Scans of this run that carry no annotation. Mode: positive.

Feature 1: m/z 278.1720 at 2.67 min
mz,intensity
91.0105,42
105.0291,60
115.0154,12
117.0314,55
129.0330,23
155.0535,40
178.0491,25
179.0562,34
191.0583,100
192.0639,25
193.0739,14
203.0596,28
204.0675,29
205.0753,51
218.0851,62
219.0885,11
233.1100,79
278.1724,35

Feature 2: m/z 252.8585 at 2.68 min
mz,intensity
93.0021,5
95.0425,4
107.0450,7
119.0467,7
123.0420,7
133.0657,7
135.0450,4
144.9183,8
146.9167,11
147.0836,5
159.0860,5
171.9336,66
173.9316,75
175.0842,4
223.8477,5
225.8461,12
250.8604,36
252.8590,100

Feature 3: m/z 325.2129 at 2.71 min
mz,intensity
84.0356,21
86.0519,41
91.0105,100
92.0139,8
93.0273,7
109.0248,6
109.0617,5
111.0405,5
119.0468,7
123.0435,12
131.0490,5
133.0659,5
135.0455,7
137.0614,5
159.0851,5
233.1427,71
234.1461,8
325.2135,6

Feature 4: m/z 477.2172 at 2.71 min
mz,intensity
106.0245,10
109.0244,11
122.0335,11
123.0422,13
125.0585,9
132.0089,100
133.0122,11
135.0452,13
139.0410,10
145.0666,9
149.0617,13
150.0229,35
151.0788,9
159.0845,11
165.0603,10
225.0780,11
474.2693,9
475.2467,80

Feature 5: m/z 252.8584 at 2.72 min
mz,intensity
93.0015,4
95.0428,3
105.0294,3
119.0466,4
123.0438,3
133.0667,3
144.9187,10
146.9171,10
149.0625,3
159.0847,4
171.9333,65
172.9349,4
173.9318,62
223.8457,4
225.8452,10
227.8432,4
250.8609,36
252.8593,100

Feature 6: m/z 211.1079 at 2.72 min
mz,intensity
81.0244,34
91.0102,60
93.0266,73
95.0072,37
95.0417,31
105.0301,60
107.0446,47
109.0253,50
109.0599,31
119.0471,28
121.0636,39
129.0334,43
135.0453,31
149.0621,45
151.0807,33
152.0296,78
165.0396,100
167.0562,82

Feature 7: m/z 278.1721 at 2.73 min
mz,intensity
91.0108,44
105.0292,55
115.0151,12
117.0313,63
129.0335,24
155.0531,39
178.0491,28
179.0565,35
191.0583,100
192.0638,25
193.0742,15
203.0600,28
204.0671,32
205.0754,54
218.0848,73
233.1103,81
234.1142,15
278.1726,35

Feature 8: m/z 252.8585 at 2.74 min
mz,intensity
93.0013,4
107.0449,3
119.0479,2
121.0632,2
123.0431,2
144.9185,12
146.9168,11
149.0628,3
171.9333,71
172.9340,4
173.9315,67
174.9343,2
175.0826,2
223.8481,6
225.8452,11
227.8417,3
250.8604,30
252.8590,100

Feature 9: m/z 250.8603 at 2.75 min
mz,intensity
93.0010,9
105.0294,8
107.0453,12
109.0245,6
119.0479,8
121.0650,7
123.0433,13
133.0654,11
144.9183,21
146.9166,7
147.0823,7
159.0844,7
171.9330,100
173.9323,46
175.0806,11
223.8458,9
225.8448,14
250.8612,71

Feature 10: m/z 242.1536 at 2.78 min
mz,intensity
81.0243,7
93.0275,8
95.0419,15
107.0455,10
109.0615,5
121.0631,18
123.0794,4
135.0822,6
138.0930,58
139.0762,5
139.0968,5
150.0932,6
156.1055,21
163.1173,5
180.1479,5
194.1302,4
206.1281,5
242.1534,100

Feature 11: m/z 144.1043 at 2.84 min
mz,intensity
70.9451,2
80.0026,3
84.9672,3
91.0107,3
98.9845,5
111.9825,32
112.9900,100
113.9948,8
114.9882,3
115.0146,5
117.0288,4
126.0013,24
128.0253,13
130.0374,5
144.1041,4

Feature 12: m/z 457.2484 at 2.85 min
mz,intensity
95.0416,20
107.0452,30
109.0244,29
109.0610,26
121.0631,23
123.0423,34
123.0778,21
124.0756,28
131.0347,44
135.0456,22
145.0674,25
149.0630,28
153.0575,25
159.0860,24
170.0876,35
226.1560,20
389.2397,100
457.2418,40

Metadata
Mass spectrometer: impact HD
Extract: methanol; C18 solid phase extraction
Material: culture supernatant (exometabolome)
Run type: medium control
Project: Pseudo-nitzschia multistriata
